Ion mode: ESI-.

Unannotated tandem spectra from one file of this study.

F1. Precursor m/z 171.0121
mz,intensity
59.007,4
61.982,4
68.993,4
79.952,100
106.038,4
107.047,58
114.930,7
149.006,4
171.010,29

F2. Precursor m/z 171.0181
mz,intensity
41.001,3
41.997,31
55.015,3
57.031,2
58.027,97
59.011,25
61.985,10
67.998,2
69.030,2
73.025,7
75.003,2
78.915,3
79.954,6
81.031,2
83.057,2
89.023,3
91.035,3
96.957,100
114.932,11
125.098,2
129.098,3
143.057,2
144.041,2

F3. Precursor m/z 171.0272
mz,intensity
41.001,14
43.016,45
59.007,7
89.023,100

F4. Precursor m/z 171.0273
mz,intensity
41.994,50
59.011,100
78.916,50
89.019,50

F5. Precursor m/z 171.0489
mz,intensity
41.013,76
85.023,25
101.022,100
109.028,25

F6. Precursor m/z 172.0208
mz,intensity
59.011,4
61.983,4
68.022,2
85.028,2
92.021,6
107.036,28
134.047,100
134.860,2
136.042,2

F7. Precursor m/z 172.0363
mz,intensity
41.996,100
46.996,67
59.014,67
136.932,33
172.036,33

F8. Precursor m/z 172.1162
mz,intensity
41.003,2
41.995,2
58.028,6
82.064,5
128.105,2
130.084,100

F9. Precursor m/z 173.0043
mz,intensity
41.996,4
65.010,8
76.973,4
92.021,100
133.019,4
135.028,68
136.936,6

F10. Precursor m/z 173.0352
mz,intensity
76.966,21
136.934,100
154.946,16

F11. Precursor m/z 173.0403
mz,intensity
76.966,9
130.081,5
131.087,15
136.932,100
154.942,13

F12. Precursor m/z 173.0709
mz,intensity
41.996,12
76.968,19
136.936,100
144.041,5
154.944,20

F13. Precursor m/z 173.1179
mz,intensity
59.011,3
76.966,17
136.934,100
144.041,4
154.944,17

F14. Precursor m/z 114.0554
mz,intensity
41.996,100
49.999,25
68.993,25

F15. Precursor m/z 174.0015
mz,intensity
40.017,9
45.990,5
61.986,100
76.966,5
77.964,5
89.024,9
90.023,5
114.024,5
137.934,19
146.021,9

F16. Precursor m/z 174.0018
mz,intensity
59.011,50
61.987,100
130.085,50
132.083,100
137.934,100
137.942,50
155.946,50

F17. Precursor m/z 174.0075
mz,intensity
61.981,100
130.087,100
137.931,100

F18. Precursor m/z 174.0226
mz,intensity
41.996,12
59.011,6
61.985,12
72.968,6
76.968,18
77.965,6
88.995,6
137.933,100
155.943,18
155.955,6

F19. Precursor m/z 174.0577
mz,intensity
45.990,25
59.011,25
61.986,100
68.993,25
76.968,50
77.965,50
84.080,50
137.934,100
155.946,75

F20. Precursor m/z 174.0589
mz,intensity
41.997,7
46.991,4
58.992,7
59.011,11
61.984,11
68.991,4
76.965,7
77.967,7
84.079,4
128.064,4
136.929,4
137.934,100
155.943,14

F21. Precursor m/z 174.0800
mz,intensity
59.015,50
61.986,50
130.086,75
132.090,75
137.931,100

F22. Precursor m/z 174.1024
mz,intensity
61.983,34
130.081,100
132.090,34

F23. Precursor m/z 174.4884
mz,intensity
41.996,4
59.011,3
71.011,19
72.004,3
88.037,100
114.016,4
114.999,18
132.027,21

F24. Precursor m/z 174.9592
mz,intensity
59.011,100
68.997,60

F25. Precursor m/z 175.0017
mz,intensity
57.031,21
58.001,7
59.011,28
68.993,14
76.964,14
78.913,14
78.957,21
78.964,21
79.950,7
87.043,7
115.070,14
136.932,21
138.929,100
138.941,72
154.944,7
156.943,14

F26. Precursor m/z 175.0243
mz,intensity
59.015,7
62.961,4
68.992,7
76.965,4
78.956,100
88.034,4
88.041,4
115.072,4
138.916,4
138.934,15
156.943,7

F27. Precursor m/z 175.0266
mz,intensity
57.032,25
59.009,25
68.993,100
72.988,25
115.075,25
138.926,25
138.938,25

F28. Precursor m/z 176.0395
mz,intensity
41.996,2
46.994,100
57.032,4
70.026,13
84.042,3
98.021,24

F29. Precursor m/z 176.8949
mz,intensity
59.012,51
59.961,3
61.986,3
76.966,100
78.956,9
80.911,3
80.958,3
94.978,21
98.947,3
133.058,3
135.939,3
138.928,6
140.924,9
140.934,6
149.092,3
158.920,6
158.939,3
159.890,20

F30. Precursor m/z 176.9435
mz,intensity
59.011,100
76.968,32
94.974,16
136.931,8
159.889,16
